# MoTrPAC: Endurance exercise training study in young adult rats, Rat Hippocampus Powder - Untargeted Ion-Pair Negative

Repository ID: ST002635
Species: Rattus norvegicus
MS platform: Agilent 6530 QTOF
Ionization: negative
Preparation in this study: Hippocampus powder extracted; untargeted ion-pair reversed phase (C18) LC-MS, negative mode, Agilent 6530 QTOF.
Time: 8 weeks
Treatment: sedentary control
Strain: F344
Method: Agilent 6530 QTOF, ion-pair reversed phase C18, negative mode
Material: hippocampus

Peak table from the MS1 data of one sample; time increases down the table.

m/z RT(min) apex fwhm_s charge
630.378 15.30 5.0e3 7 1
950.388 15.30 3.9e3 6 1
970.134 15.30 3.6e3 5 -
309.205 15.30 3.0e3 7 -
1032.596 15.30 2.6e3 5 1
1160.673 15.30 1.8e3 8 1
1108.618 15.30 1.7e3 6 1
1019.651 15.30 1.7e3 7 1
753.386 15.30 1.2e3 6 -
721.328 15.32 5.7e3 7 1
605.479 15.32 4.9e3 4 1
718.353 15.32 4.9e3 10 1
1134.656 15.32 4.6e3 5 1
540.335 15.32 4.4e3 8 1
312.178 15.32 3.4e3 7 -
1131.678 15.32 3.1e3 7 1
809.280 15.32 2.2e3 10 -
807.507 15.32 1.4e3 7 -
494.329 15.32 1.4e3 18 -
391.208 15.32 1.3e3 7 -
800.357 15.32 1.3e3 7 -
891.281 15.32 1.2e3 10 -
143.992 15.34 4.1e3 13 -
724.303 15.34 4.1e3 11 1
990.584 15.34 2.9e3 5 1
806.305 15.34 2.8e3 8 1
1034.610 15.34 2.2e3 7 -
803.329 15.34 2.2e3 8 -
351.222 15.34 1.9e3 5 -
624.317 15.34 1.9e3 7 -
394.183 15.34 1.6e3 4 -
472.231 15.34 1.4e3 16 -
1031.639 15.34 1.3e3 7 -
982.671 15.34 1.3e3 11 -
602.344 15.34 1.2e3 10 -
888.300 15.34 1.2e3 17 -
1067.186 15.35 4.9e3 11 1
1045.666 15.35 3.7e3 6 1
1152.163 15.35 3.4e3 14 1
946.557 15.35 3.1e3 6 -
484.364 15.35 3.0e3 7 1
943.585 15.35 2.7e3 7 1
321.211 15.35 2.5e3 5 -
987.610 15.35 1.7e3 7 1
994.612 15.35 1.6e3 6 -
713.397 15.35 1.6e3 10 -
485.282 15.35 1.5e3 9 -
718.412 15.35 1.5e3 17 -
991.633 15.35 1.3e3 5 -
696.406 15.35 1.3e3 10 -
594.342 15.35 1.3e3 9 -
894.257 15.35 1.3e3 10 -
484.278 15.35 1.2e3 13 -
600.334 15.35 1.2e3 8 -
469.029 15.35 1.2e3 33 -
820.518 15.35 1.1e3 14 -
572.317 15.37 3.9e3 11 1
899.558 15.37 3.4e3 5 1
644.312 15.37 2.5e3 9 -
569.344 15.37 2.3e3 7 -
506.292 15.37 2.1e3 8 -
1067.649 15.37 1.6e3 7 1
1152.627 15.37 1.3e3 13 1
608.356 15.37 1.2e3 6 -
529.476 15.37 1.2e3 13 -
855.532 15.39 2.9e3 6 1
902.532 15.39 2.6e3 7 1
1052.333 15.39 2.4e3 9 1
950.590 15.39 2.4e3 4 1
906.565 15.39 2.3e3 7 -
858.505 15.39 2.0e3 8 -
742.272 15.39 1.6e3 13 -
814.483 15.39 1.6e3 6 -
487.341 15.39 1.5e3 8 -
667.624 15.39 1.5e3 19 -
1143.582 15.39 1.5e3 7 -
481.311 15.39 1.4e3 7 -
785.416 15.39 1.3e3 5 -
339.231 15.39 1.2e3 6 -
421.292 15.40 5.3e3 5 -
648.250 15.40 4.7e3 8 1
389.309 15.40 3.5e3 25 -
1058.604 15.40 3.0e3 7 1
903.587 15.40 2.7e3 6 -
859.562 15.40 2.2e3 6 1
818.205 15.40 2.1e3 8 -
645.286 15.40 1.7e3 8 -
903.181 15.40 1.6e3 7 -
988.159 15.40 1.5e3 8 -
939.524 15.40 1.4e3 16 -
767.476 15.40 1.4e3 7 -
713.405 15.40 1.3e3 8 -
410.161 15.40 1.2e3 6 -
402.297 15.40 1.2e3 19 -
381.249 15.40 1.2e3 10 -
622.332 15.40 1.2e3 9 -
999.641 15.42 5.1e3 6 1
733.227 15.42 3.5e3 7 1
744.368 15.42 2.9e3 5 -
1084.619 15.42 2.8e3 6 1
815.537 15.42 2.8e3 5 1
811.506 15.42 2.5e3 10 1
506.324 15.42 2.4e3 7 1
524.313 15.42 2.2e3 6 -
556.309 15.42 2.2e3 6 -
862.536 15.42 2.0e3 6 -
748.548 15.42 2.0e3 6 -
1101.708 15.42 1.8e3 5 1
358.242 15.42 1.3e3 4 -
710.421 15.42 1.3e3 9 -
1189.662 15.44 4.0e3 6 1
729.385 15.44 3.1e3 8 1
747.342 15.44 2.8e3 6 1
771.509 15.44 2.2e3 5 -
774.565 15.44 2.1e3 7 1
338.195 15.44 2.0e3 8 -
435.251 15.44 1.7e3 9 -
1169.601 15.44 1.5e3 5 -
832.317 15.44 1.3e3 6 -
818.509 15.44 1.2e3 7 -
1093.202 15.45 5.3e3 8 1
253.217 15.45 3.5e3 9 -
395.249 15.45 1.7e3 7 -
631.382 15.45 1.2e3 11 -
933.557 15.47 3.7e3 5 1
1178.178 15.47 3.1e3 10 1
576.217 15.47 2.7e3 5 -
930.582 15.47 2.2e3 6 1
907.543 15.47 2.2e3 5 1
512.311 15.47 2.0e3 8 -
579.192 15.47 2.0e3 6 -
821.434 15.47 1.8e3 9 -
696.375 15.47 1.7e3 14 -
727.484 15.47 1.6e3 8 -
680.413 15.47 1.3e3 8 -
576.375 15.47 1.2e3 8 -
497.188 15.49 4.1e3 6 1
762.433 15.49 3.2e3 7 1
603.438 15.49 2.3e3 6 1
283.244 15.49 2.2e3 6 -
439.274 15.49 2.0e3 5 -
509.146 15.49 2.0e3 5 -
573.243 15.49 1.7e3 6 -
552.336 15.49 1.5e3 11 -
759.458 15.49 1.5e3 4 -
1094.654 15.49 1.3e3 7 -
984.151 15.50 3.2e3 6 1
544.282 15.50 2.7e3 17 -
335.220 15.50 2.4e3 7 -
949.541 15.50 1.8e3 8 -
1120.669 15.50 1.8e3 5 1
766.304 15.50 1.8e3 5 -
939.231 15.52 4.4e3 6 1
1024.208 15.52 3.1e3 7 1
681.370 15.52 2.9e3 9 1
725.324 15.52 2.2e3 7 1
483.301 15.52 1.6e3 6 -
678.396 15.52 1.6e3 14 -
112.986 15.52 1.3e3 21 -
606.239 15.54 3.0e3 7 -
608.326 15.54 2.5e3 6 -
1109.186 15.54 2.3e3 6 1
579.440 15.54 2.0e3 6 -
537.319 15.54 1.7e3 5 -
654.365 15.54 1.6e3 6 -
518.286 15.54 1.6e3 7 -
1194.162 15.54 1.6e3 7 1
707.393 15.54 1.5e3 16 -
735.456 15.54 1.4e3 4 -
521.262 15.55 4.7e3 6 1
632.470 15.55 4.5e3 7 -
925.541 15.55 3.1e3 5 1
691.215 15.55 2.2e3 11 1
909.556 15.55 2.2e3 9 -
776.194 15.55 2.1e3 7 -
762.505 15.55 2.1e3 5 1
447.308 15.55 1.9e3 7 -
946.149 15.55 1.5e3 5 -
861.173 15.55 1.4e3 6 -
549.242 15.57 5.1e3 7 1
558.261 15.57 4.4e3 6 1
1037.680 15.57 4.0e3 5 1
793.461 15.57 2.6e3 6 1
637.195 15.57 2.5e3 7 -
634.221 15.57 2.4e3 8 1
906.581 15.57 1.7e3 4 1
880.566 15.57 1.6e3 4 -
971.864 15.57 1.6e3 11 -
884.390 15.57 1.4e3 6 -
704.409 15.57 1.2e3 18 -
878.439 15.57 1.2e3 4 -
555.191 15.59 5.0e3 8 1
796.435 15.59 4.8e3 6 1
558.165 15.59 4.6e3 6 1
799.410 15.59 4.4e3 6 1
1040.656 15.59 3.5e3 4 -
631.256 15.59 3.2e3 7 -
546.285 15.59 2.1e3 7 -
881.414 15.59 1.9e3 5 -
726.391 15.59 1.8e3 8 1
782.569 15.59 1.7e3 5 -
886.193 15.59 1.6e3 6 -
471.262 15.59 1.6e3 15 -
971.172 15.59 1.6e3 6 -
801.217 15.59 1.5e3 8 -
643.145 15.59 1.5e3 7 -
403.158 15.59 1.3e3 5 -
735.545 15.59 1.3e3 5 -
882.614 15.59 1.3e3 47 -
1040.038 15.59 1.1e3 49 -
390.269 15.60 4.7e3 6 1
602.515 15.60 3.8e3 6 1
609.278 15.60 3.5e3 7 1
358.296 15.60 3.0e3 6 -
716.237 15.60 2.9e3 6 -
640.169 15.60 2.3e3 8 -
407.258 15.60 1.9e3 5 -
339.205 15.60 1.9e3 7 -
541.327 15.60 1.8e3 11 -
371.220 15.60 1.4e3 6 -
1050.844 15.60 1.3e3 8 -
736.402 15.60 1.1e3 16 -
511.304 15.62 3.7e3 7 -
873.500 15.62 2.3e3 6 1
606.377 15.62 1.2e3 19 -
812.590 15.62 1.1e3 10 -
130.945 15.64 2.2e3 19 -
972.868 15.64 1.4e3 10 1
520.312 15.64 1.3e3 14 -
868.563 15.64 1.2e3 31 -
925.604 15.65 4.4e3 5 1
947.584 15.65 3.4e3 6 -
626.307 15.65 3.0e3 8 1
1117.540 15.65 2.7e3 6 -
1032.564 15.65 2.6e3 6 1
711.284 15.65 1.3e3 8 -
914.503 15.65 1.2e3 14 -
650.369 15.65 1.2e3 15 -
1057.141 15.67 5.6e3 9 1
1142.119 15.67 4.8e3 8 1
571.337 15.67 4.2e3 9 -
364.211 15.67 3.7e3 7 -
361.236 15.67 3.3e3 6 -
629.282 15.67 2.8e3 7 1
568.357 15.67 2.7e3 9 -
572.334 15.67 2.2e3 10 -
446.213 15.67 1.8e3 6 -
595.322 15.67 1.6e3 5 -
609.351 15.67 1.5e3 12 -
723.379 15.67 1.3e3 10 -
699.386 15.67 1.2e3 12 -
494.299 15.69 3.5e3 79 -
402.297 15.69 1.9e3 10 -
714.259 15.69 1.4e3 10 -
567.343 15.70 4.7e3 8 -
998.166 15.70 2.5e3 6 1
438.299 15.70 1.6e3 7 -
937.537 15.70 1.5e3 19 1
443.240 15.70 1.5e3 7 -
433.280 15.70 1.4e3 5 -
660.354 15.70 1.2e3 9 -
634.339 15.72 4.1e3 8 -
564.366 15.72 2.8e3 11 1
719.315 15.73 1.4e3 7 -
384.312 15.73 1.4e3 5 -
496.315 15.73 1.2e3 9 -
409.271 15.73 1.2e3 9 -
543.341 15.75 4.4e3 10 -
480.310 15.75 3.9e3 7 -
739.418 15.75 1.5e3 9 -
565.286 15.75 1.5e3 7 -
565.365 15.75 1.3e3 12 -
805.442 15.77 3.5e3 6 1
621.336 15.77 1.8e3 6 -
757.432 15.77 1.2e3 15 -
622.369 15.77 1.2e3 7 -
952.403 15.78 3.6e3 5 1
540.366 15.78 2.6e3 11 1
627.432 15.78 2.0e3 7 1
571.855 15.80 5.0e3 21 -
464.312 15.80 2.9e3 7 -
840.284 15.80 2.9e3 8 -
465.321 15.80 2.8e3 8 1
923.525 15.82 2.0e3 19 -
506.326 15.83 2.7e3 9 1
556.344 15.83 1.6e3 10 -
661.386 15.83 1.3e3 8 -
414.226 15.85 3.4e3 7 1
411.252 15.85 2.8e3 7 1
1032.369 15.85 2.4e3 8 1
566.382 15.85 2.3e3 11 1
898.508 15.85 1.6e3 41 -
931.525 15.85 1.5e3 22 -
904.541 15.85 1.4e3 8 -
912.489 15.85 1.1e3 34 -
569.358 15.87 4.8e3 9 -
596.357 15.87 3.1e3 11 1
433.332 15.87 2.3e3 6 -
469.029 15.87 2.2e3 11 -
494.330 15.87 1.6e3 9 -
702.402 15.87 1.6e3 10 -
978.420 15.87 1.4e3 8 1
389.303 15.88 4.8e3 10 1
611.371 15.88 2.9e3 10 1
610.373 15.88 2.8e3 8 -
905.523 15.88 1.4e3 14 -
933.531 15.88 1.2e3 23 -
1054.346 15.88 1.1e3 10 1
715.417 15.90 3.5e3 9 1
491.323 15.90 1.8e3 17 -
390.226 15.90 1.7e3 13 -
877.498 15.90 1.6e3 6 -
908.532 15.90 1.5e3 17 -
701.400 15.92 2.5e3 9 -
387.252 15.92 1.6e3 6 -
681.335 15.92 1.2e3 7 -
574.333 15.93 2.0e3 9 -
886.571 15.93 1.3e3 10 -
949.538 15.93 1.3e3 31 -
732.619 15.93 1.2e3 28 -
820.220 15.95 5.1e3 8 1
905.197 15.95 4.2e3 7 -
990.174 15.95 4.2e3 6 1
1075.153 15.95 2.9e3 7 -
1160.129 15.95 2.7e3 6 -
698.423 15.95 1.6e3 10 -
647.293 15.95 1.5e3 10 -
499.365 15.95 1.4e3 8 -
800.394 15.95 1.4e3 8 -
562.313 15.97 4.7e3 7 1
552.352 15.97 3.2e3 9 1
562.356 15.97 3.1e3 8 1
283.264 15.97 2.3e3 8 -
712.439 15.97 1.8e3 11 -
1012.184 15.97 1.4e3 7 -
437.269 15.97 1.2e3 10 -
929.514 15.97 1.2e3 15 -
961.626 15.97 1.1e3 4 -
1003.672 15.98 3.9e3 6 1
1088.652 15.98 2.4e3 6 1
546.319 15.98 1.5e3 19 -
543.303 15.98 1.3e3 9 -
749.359 16.00 2.3e3 9 1
1173.628 16.00 1.6e3 6 1
568.363 16.00 1.5e3 10 -
746.384 16.00 1.3e3 10 -
896.490 16.00 1.2e3 49 1
1193.692 16.02 5.0e3 7 1
752.332 16.02 2.5e3 9 -
143.992 16.02 2.0e3 14 -
558.329 16.02 1.8e3 10 -
789.443 16.02 1.6e3 5 -
922.288 16.02 1.4e3 9 -
974.590 16.02 1.3e3 9 -
611.525 16.02 1.3e3 4 -
1018.617 16.02 1.3e3 8 -
1051.516 16.02 1.2e3 14 1
945.576 16.03 2.5e3 7 1
508.340 16.03 2.3e3 8 -
930.563 16.03 1.7e3 10 -
828.611 16.03 1.4e3 6 -
630.385 16.03 1.3e3 11 -
971.614 16.03 1.2e3 8 -
501.243 16.05 4.0e3 9 1
863.575 16.05 3.7e3 7 1
583.469 16.05 2.9e3 9 1
437.144 16.05 2.8e3 9 -
586.219 16.05 2.0e3 10 1
510.165 16.05 1.7e3 9 -
942.598 16.05 1.5e3 6 -
1030.556 16.05 1.4e3 5 1
618.433 16.07 5.7e3 6 1
504.217 16.07 4.6e3 8 1
811.677 16.07 3.5e3 6 1
507.191 16.07 2.8e3 9 -
700.435 16.07 2.8e3 7 1
842.292 16.07 2.3e3 10 -
948.554 16.07 1.8e3 7 -
893.680 16.07 1.7e3 6 1
883.566 16.07 1.6e3 7 -
703.412 16.07 1.4e3 4 -
439.141 16.07 1.3e3 6 -
1056.817 16.07 1.2e3 4 -
674.173 16.07 1.2e3 4 -
425.188 16.08 4.6e3 8 1
586.532 16.08 2.5e3 5 -
697.461 16.08 2.0e3 6 1
837.310 16.08 1.8e3 11 -
931.617 16.08 1.6e3 5 1
848.538 16.08 1.2e3 9 -
589.196 16.10 2.1e3 8 -
494.329 16.10 1.8e3 8 -
923.865 16.10 1.8e3 8 -
924.868 16.10 1.8e3 9 1
887.600 16.10 1.8e3 9 -
927.587 16.10 1.3e3 8 -
592.168 16.10 1.2e3 8 -
608.394 16.12 5.2e3 8 1
696.348 16.12 2.5e3 6 -
583.247 16.12 1.3e3 7 -
